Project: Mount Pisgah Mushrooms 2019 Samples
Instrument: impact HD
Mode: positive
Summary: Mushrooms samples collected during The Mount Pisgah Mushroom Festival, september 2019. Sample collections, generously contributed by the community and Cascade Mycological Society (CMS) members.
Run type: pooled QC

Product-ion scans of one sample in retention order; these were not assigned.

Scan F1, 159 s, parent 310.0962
Peak m/z: 182.0399 210.0375 210.0736 211.0419 211.0769 236.0544 238.0704 239.0738 282.0627 283.0657 310.0956
RA: 12 34 22 5 3 2 100 13 77 11 56

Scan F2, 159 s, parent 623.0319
Peak m/z: 289.9292 331.9417 351.9493 353.9454 393.9622 413.9725 415.9654 455.9837 475.9893 477.9838 540.0035 541.0068 558.0141 559.0175 623.0312
RA: 5 6 5 4 13 8 10 16 16 28 74 9 25 4 100

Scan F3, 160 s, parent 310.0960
Peak m/z: 182.0408 210.0374 210.0734 211.0388 211.0770 236.0540 238.0705 239.0739 282.0630 283.0672 310.0963
RA: 11 36 28 4 4 2 100 14 80 9 53

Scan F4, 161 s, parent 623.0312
Peak m/z: 289.9308 331.9446 351.9492 393.9615 413.9716 415.9663 455.9840 457.9802 475.9894 477.9861 478.9811 540.0035 541.0080 558.0134 623.0310
RA: 6 7 8 15 12 9 14 4 18 33 4 81 9 27 100

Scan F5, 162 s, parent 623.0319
Peak m/z: 289.9308 290.9142 331.9429 351.9517 353.9479 393.9629 413.9692 415.9656 455.9813 457.9779 475.9890 477.9847 540.0045 541.0071 558.0162 623.0315
RA: 5 4 9 4 4 13 10 10 13 5 17 31 76 10 23 100

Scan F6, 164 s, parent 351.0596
Peak m/z: 172.0646 173.0736 174.0793 205.0659 247.9188 351.0613
RA: 5 100 10 11 3 18

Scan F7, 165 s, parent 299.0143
Peak m/z: 65.0059 92.0228 93.0045 108.0176 114.9951 116.0012 120.0190 121.0197 136.0151 148.0267 149.0328 152.0476 177.9510 183.9869 185.9828 239.0750 239.1118 299.0148
RA: 25 10 18 35 5 15 68 10 47 67 6 4 6 100 5 4 4 6

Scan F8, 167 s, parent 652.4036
Peak m/z: 70.0323 147.0536 169.1127 170.1161 185.1460 197.1083 213.1420 214.1443 227.0861 244.1139 245.1158 310.2008 311.2040 409.2727 440.2451 441.2482
RA: 3 12 18 2 6 10 11 2 5 100 13 15 4 6 18 3

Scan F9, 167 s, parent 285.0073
Peak m/z: 65.0062 80.0192 92.0203 93.0243 108.0172 109.0206 110.0327 129.9917 131.9891 155.9890 156.9921 157.9869
RA: 3 2 64 3 93 4 4 9 3 100 6 3

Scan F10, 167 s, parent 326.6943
Peak m/z: 70.0325 72.0499 86.0648 130.0242 147.0535 155.9888 169.1124 185.1447 186.1453 197.1112 198.1062 211.1258 213.1435 214.1418 226.0323 227.0859 244.1142 245.1165 254.0625 285.0095 298.0616 322.9566
RA: 30 19 12 15 41 26 53 39 6 11 8 8 26 6 8 35 100 12 15 8 13 16

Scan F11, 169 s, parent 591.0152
Peak m/z: 155.9892 285.0072 306.9911 307.9934 308.9877 309.9888 325.0026 358.9806 376.9908
RA: 6 3 100 12 32 3 3 2 3

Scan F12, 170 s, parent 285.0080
Peak m/z: 65.0058 80.0190 92.0203 93.0241 108.0171 109.0201 110.0333 129.9917 131.9889 155.9888 156.9914 157.9854
RA: 5 2 78 5 100 5 6 12 3 75 4 2

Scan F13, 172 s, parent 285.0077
Peak m/z: 65.0058 80.0175 92.0199 93.0256 108.0173 109.0202 110.0372 129.9915 131.9886 155.9889 156.9925 157.9848 184.0529 219.0265 268.9686
RA: 3 2 73 3 100 6 8 15 8 94 5 4 2 3 2

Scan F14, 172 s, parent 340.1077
Peak m/z: 130.9736 182.0404 183.0434 186.0356 210.0378 211.0405 254.0298 282.0625 283.0664 312.0771 340.1056
RA: 3 13 5 8 36 3 27 100 13 7 19

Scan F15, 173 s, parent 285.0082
Peak m/z: 65.0065 80.0171 84.0509 92.0201 93.0239 105.0418 108.0171 109.0203 110.0373 120.0318 129.9911 131.9898 140.9585 155.9885 156.9904 194.9157 219.0267
RA: 4 3 3 80 7 5 79 6 10 3 11 6 3 100 6 3 3

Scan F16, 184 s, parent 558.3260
Peak m/z: 70.0338 171.1283 195.0933 263.1262 278.9833 360.1810 361.1879 379.9933
RA: 7 9 7 88 7 100 19 6

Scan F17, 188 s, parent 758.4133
Peak m/z: 70.0340 199.0888 217.1158 218.1219 227.0861 228.0891 229.1026 245.1139 247.1143 268.1515 326.1617 344.1721 345.1755 387.2307 388.2317 415.2274 471.2174 491.2446 588.3013 589.3021 590.3070 758.4174
RA: 3 11 20 4 30 5 4 14 7 13 6 100 23 3 3 3 4 8 31 15 3 8

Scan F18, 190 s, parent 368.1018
Peak m/z: 219.0777 245.0539 269.0182 290.9643 307.1430 341.1367 350.0926 366.1924 368.1022
RA: 4 5 4 4 6 4 16 7 100

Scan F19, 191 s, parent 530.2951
Peak m/z: 70.0315 120.0521 127.0621 140.0431 155.0601 156.0635 183.1306 217.1135 229.1379 230.1439 231.1436 284.1278 285.1161 302.1351
RA: 8 6 31 5 36 5 6 6 100 9 7 11 7 12

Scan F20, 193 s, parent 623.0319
Peak m/z: 289.9319 331.9433 351.9505 393.9659 413.9720 415.9644 455.9827 457.9786 475.9901 477.9851 540.0039 541.0057 558.0134 623.0308
RA: 6 8 5 16 10 10 13 4 15 29 77 6 22 100

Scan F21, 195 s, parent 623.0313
Peak m/z: 269.9227 289.9315 291.9275 329.9511 331.9436 351.9508 393.9624 413.9710 415.9680 455.9824 457.9768 475.9881 477.9858 540.0040 541.0062 558.0148 623.0319
RA: 4 5 4 4 6 5 16 10 9 14 4 16 33 75 8 23 100

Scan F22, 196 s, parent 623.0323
Peak m/z: 125.9668 269.9246 287.9341 289.9302 331.9425 333.9380 351.9505 353.9447 393.9625 395.9581 413.9687 415.9670 455.9834 457.9799 475.9896 477.9859 540.0045 541.0056 558.0143 623.0319
RA: 4 5 4 5 10 4 7 4 21 4 11 12 16 6 21 33 77 9 26 100

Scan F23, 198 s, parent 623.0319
Peak m/z: 289.9302 329.9490 331.9448 351.9510 393.9626 413.9699 415.9673 455.9826 457.9780 475.9884 477.9841 478.9849 540.0030 541.0047 558.0162 623.0307
RA: 8 4 9 6 16 12 10 18 5 17 30 4 86 9 26 100

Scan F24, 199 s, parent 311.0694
Peak m/z: 92.0203 108.0173 125.0327 127.0248 141.0291 154.0385 155.0461 155.9891 156.0545 156.9919 157.0570 173.0381 218.0058 230.0636 245.0883 311.0695
RA: 18 29 2 3 3 9 8 43 100 2 6 8 12 5 15 27

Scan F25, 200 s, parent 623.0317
Peak m/z: 289.9307 311.0701 312.0720 329.9475 331.9424 351.9505 373.9580 393.9638 395.9595 413.9694 415.9663 455.9818 457.9780 475.9893 477.9844 540.0036 541.0045 558.0132 623.0319
RA: 5 36 5 4 11 7 4 17 4 13 10 16 6 17 33 84 10 26 100

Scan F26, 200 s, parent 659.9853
Peak m/z: 156.0539 301.0813 311.0691 313.0713 333.0537 334.0543 335.0524 347.1671 349.0244 349.1505 349.1842 349.2238 350.0248 351.0273 351.2180 355.0354 367.0320 373.0476 385.0427 386.0438 639.1160 645.1102
RA: 4 4 25 5 23 6 4 3 40 5 4 4 5 6 3 100 8 3 31 4 3 10

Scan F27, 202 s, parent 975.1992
Peak m/z: 333.0526 334.0528 355.0366 356.0404 357.0392
RA: 14 3 100 16 5

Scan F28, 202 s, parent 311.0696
Peak m/z: 92.0202 93.0255 108.0172 109.0193 125.0324 127.0257 141.0296 154.0382 155.0466 155.9889 156.0543 156.9922 157.0567 173.0367 218.0054 230.0633 245.0886 311.0696
RA: 27 3 39 2 2 4 4 10 7 35 100 2 6 8 8 4 11 17

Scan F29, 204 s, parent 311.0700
Peak m/z: 92.0208 108.0170 110.0329 125.0327 127.0281 141.0305 154.0375 155.0437 155.9887 156.0545 156.9928 157.0564 173.0390 218.0047 230.0620 245.0880 282.0622 311.0696
RA: 27 41 3 2 3 2 8 5 34 100 4 6 5 10 7 10 2 16

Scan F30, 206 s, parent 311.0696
Peak m/z: 92.0213 93.0248 98.9587 108.0180 109.0223 120.0327 126.0400 127.0241 141.0296 154.0399 155.0414 155.9892 156.0543 157.0584 173.0345 218.0076 230.0622 238.0676 239.0814 240.0792 245.0870 311.0674
RA: 20 6 2 37 3 3 4 3 3 8 8 37 100 8 6 18 5 4 3 3 8 19

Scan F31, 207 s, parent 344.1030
Peak m/z: 84.9310 186.0360 186.0709 214.0712 242.0661 268.0809 270.0623 271.0653 288.0856 298.0581 299.0636 316.0710 317.0688
RA: 5 5 16 5 20 10 100 13 5 39 9 28 5

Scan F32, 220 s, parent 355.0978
Peak m/z: 92.0194 108.0149 143.0373 155.9891 160.0674 161.0476 168.0568 185.0363 186.0465 187.0528 200.0638 212.0535 225.0611 229.0560 242.0800 243.0716 244.0800 257.0887 259.1046 260.1060 305.0587 306.0585
RA: 10 8 8 16 7 12 16 8 17 16 25 11 8 26 8 60 50 23 99 11 100 11

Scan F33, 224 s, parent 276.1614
Peak m/z: 84.0515 84.9300 115.0279 153.0464 155.0620 165.0502 178.0572 191.0673 202.0602 203.0659 204.0740 205.0821 206.0875 215.0679 216.0758 217.0807 229.0819 230.0906 231.1002 232.1039 274.2613 276.1603
RA: 7 5 16 13 8 10 8 40 13 13 15 34 8 59 100 20 14 6 25 9 6 11

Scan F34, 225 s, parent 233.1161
Peak m/z: 91.0249 105.0421 115.0277 117.0430 129.0445 141.0463 155.0629 178.0575 179.0639 190.0586 191.0660 192.0720 202.0591 203.0669 204.0741 205.0822 206.0863 216.0754 217.0838 218.0913 219.0944 233.1163
RA: 38 28 11 27 13 9 23 24 10 13 76 20 11 73 55 49 7 8 36 100 12 65

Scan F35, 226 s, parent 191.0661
Peak m/z: 115.0270 152.0391 164.0399 165.0481 166.0520 176.0413 178.0579 189.0505 191.0659
RA: 2 2 1 28 4 1 6 49 100

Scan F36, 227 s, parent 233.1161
Peak m/z: 91.0248 105.0421 115.0275 117.0433 129.0449 141.0464 153.0472 155.0631 178.0566 179.0645 190.0583 191.0661 192.0720 202.0591 203.0669 204.0739 205.0824 216.0751 217.0834 218.0913 219.0951 233.1164
RA: 44 27 11 27 14 10 8 25 32 10 14 73 22 11 76 53 49 9 35 100 13 66

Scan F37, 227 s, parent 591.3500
Peak m/z: 117.0444 233.1169 234.1195 278.1771 279.1796 280.1825
RA: 3 16 3 100 24 3

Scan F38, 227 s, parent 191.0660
Peak m/z: 115.0261 152.0375 164.0450 165.0484 166.0514 176.0419 178.0598 189.0506 191.0660
RA: 3 1 1 30 4 1 4 51 100

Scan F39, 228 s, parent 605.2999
Peak m/z: 91.0244 105.0429 117.0440 191.0624 233.1155 234.1201 278.1770 279.1805 280.1817
RA: 3 2 4 2 19 3 100 23 2

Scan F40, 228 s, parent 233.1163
Peak m/z: 91.0247 103.0266 105.0426 115.0281 117.0438 129.0459 155.0631 178.0572 179.0640 189.0493 190.0586 191.0658 192.0724 202.0612 203.0674 204.0744 205.0822 216.0753 217.0836 218.0916 219.0937 233.1156
RA: 47 13 35 14 38 22 27 21 10 10 15 71 22 13 92 88 55 12 46 100 12 50

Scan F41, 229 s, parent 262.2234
Peak m/z: 74.0293 88.0451 91.0270 118.0618 187.0535 214.1993 215.2009 244.2102 262.2237
RA: 5 15 6 7 4 100 14 4 45

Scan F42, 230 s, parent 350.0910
Peak m/z: 297.4787 307.4785 334.0928 350.0905
RA: 4 4 9 100

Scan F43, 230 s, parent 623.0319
Peak m/z: 289.9290 290.9141 331.9448 351.9512 353.9478 393.9618 413.9716 415.9652 455.9820 457.9766 475.9897 477.9837 540.0036 541.0071 558.0145 623.0318
RA: 4 4 7 6 4 15 10 13 16 4 13 32 80 8 25 100

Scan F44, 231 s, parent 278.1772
Peak m/z: 91.0249 105.0421 115.0279 117.0436 129.0444 141.0456 155.0628 178.0575 179.0647 191.0663 192.0719 193.0809 203.0668 204.0745 205.0826 206.0861 217.0833 218.0916 219.0954 233.1160 234.1189 278.1767
RA: 51 61 11 68 22 9 37 28 37 100 23 15 29 28 54 10 7 69 12 83 13 42

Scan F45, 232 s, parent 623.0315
Peak m/z: 269.9224 287.9351 289.9310 331.9443 333.9373 351.9490 393.9629 395.9609 413.9720 415.9661 455.9810 457.9790 475.9870 477.9841 540.0031 541.0056 558.0150 623.0311
RA: 4 4 6 9 4 6 16 4 10 14 14 6 14 29 83 10 25 100

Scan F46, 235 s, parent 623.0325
Peak m/z: 289.9309 290.9168 291.9265 331.9445 351.9503 353.9444 393.9643 395.9597 413.9706 415.9674 455.9835 457.9755 475.9909 477.9856 478.9824 540.0041 541.0068 558.0148 623.0316
RA: 5 4 4 10 9 5 21 4 14 12 18 6 19 40 4 94 10 29 100

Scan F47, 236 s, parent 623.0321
Peak m/z: 269.9219 289.9308 331.9449 351.9522 393.9619 413.9695 415.9687 455.9822 457.9761 475.9892 477.9843 478.9813 540.0040 541.0048 558.0160 559.0251 623.0313
RA: 4 5 10 9 19 10 10 16 6 20 33 4 85 7 30 4 100

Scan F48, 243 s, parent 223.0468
Peak m/z: 73.0153 74.9943 91.0269 132.9892 151.0036 164.9624 169.0142 178.9440 189.0031 190.9813 191.9828 192.9803 193.9677 194.9785 196.9573 198.9735 207.0142 208.0142 208.9941 209.9940 210.9918 214.9683
RA: 8 3 3 4 3 3 9 3 4 83 9 6 2 3 9 3 85 10 100 15 6 4

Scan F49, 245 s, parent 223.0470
Peak m/z: 94.0352 109.0384 135.0563 140.9325 151.0007 190.9800 191.9808 207.0154 208.9955 210.9920
RA: 25 19 15 19 18 82 32 100 66 30

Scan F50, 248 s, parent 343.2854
Peak m/z: 95.0576 183.1547 240.2160 241.2207 298.0955
RA: 3 4 100 16 11

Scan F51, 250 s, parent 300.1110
Peak m/z: 184.0924 212.0894 268.0830 269.0865 286.0949
RA: 5 10 100 14 4

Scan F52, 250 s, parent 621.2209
Peak m/z: 322.0942 323.0973 324.0999
RA: 100 19 2

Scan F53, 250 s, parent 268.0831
Peak m/z: 156.0582 184.0924 185.0956 196.0934 212.0895 213.0929 240.0857 268.0830
RA: 2 60 6 3 51 7 2 100

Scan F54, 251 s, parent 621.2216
Peak m/z: 322.0945 323.0979 324.1002 331.9433 393.9637 413.9692 415.9647 455.9834 475.9897 477.9859 540.0041 541.0060 558.0154
RA: 100 20 3 3 5 3 3 5 4 9 26 3 8

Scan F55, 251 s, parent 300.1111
Peak m/z: 184.0923 212.0893 213.0942 268.0830 269.0865 286.0940
RA: 7 16 3 100 14 5

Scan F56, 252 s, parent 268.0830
Peak m/z: 156.0574 168.0609 169.0654 184.0924 185.1012 197.1273 212.0891 213.1007 240.0940 268.0829
RA: 3 4 2 65 4 3 50 3 3 100

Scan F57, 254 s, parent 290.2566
Peak m/z: 88.0461 118.0602 122.0559 242.2323 243.2359 272.2465 290.2562
RA: 15 10 3 100 14 5 41

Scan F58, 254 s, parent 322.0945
Peak m/z: 206.0257 320.0755 322.0930
RA: 3 12 100

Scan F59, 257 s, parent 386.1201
Peak m/z: 92.0188 106.0397 108.0190 109.0216 125.0329 155.9896 162.0815 187.0545 202.0812 215.0766 229.0913 230.0987 231.1074 232.1099 238.9791 245.0924 293.0583 295.1385 296.1429 305.1142 320.1356 386.1194
RA: 4 5 5 4 4 15 3 3 9 9 100 43 40 6 3 3 7 11 7 5 8 48

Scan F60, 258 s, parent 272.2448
Peak m/z: 86.0301 88.0464 96.0605 100.0473 106.0596 130.9798 254.2330 255.2370 256.2493 272.2464
RA: 14 10 5 19 10 8 100 18 9 33

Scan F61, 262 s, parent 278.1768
Peak m/z: 91.0247 92.0288 105.0416 115.0277 117.0432 129.0456 141.0446 155.0630 178.0582 179.0633 191.0661 192.0738 193.0805 203.0671 204.0722 205.0813 206.0841 217.0851 218.0912 233.1150 234.1195 278.1774
RA: 39 8 42 8 51 15 9 26 23 20 100 19 13 21 21 39 7 5 57 49 10 24

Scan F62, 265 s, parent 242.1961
Peak m/z: 95.0552 97.0736 151.0330 184.0921 196.0930 212.0883 242.1984
RA: 62 75 43 100 41 60 70

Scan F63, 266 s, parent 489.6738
Peak m/z: 268.0833 305.0698 314.0753 319.0864 328.0916 329.0944 333.1025 334.1040 342.1077 343.1107 344.1049 489.6737
RA: 8 3 9 11 27 3 52 5 100 11 2 21
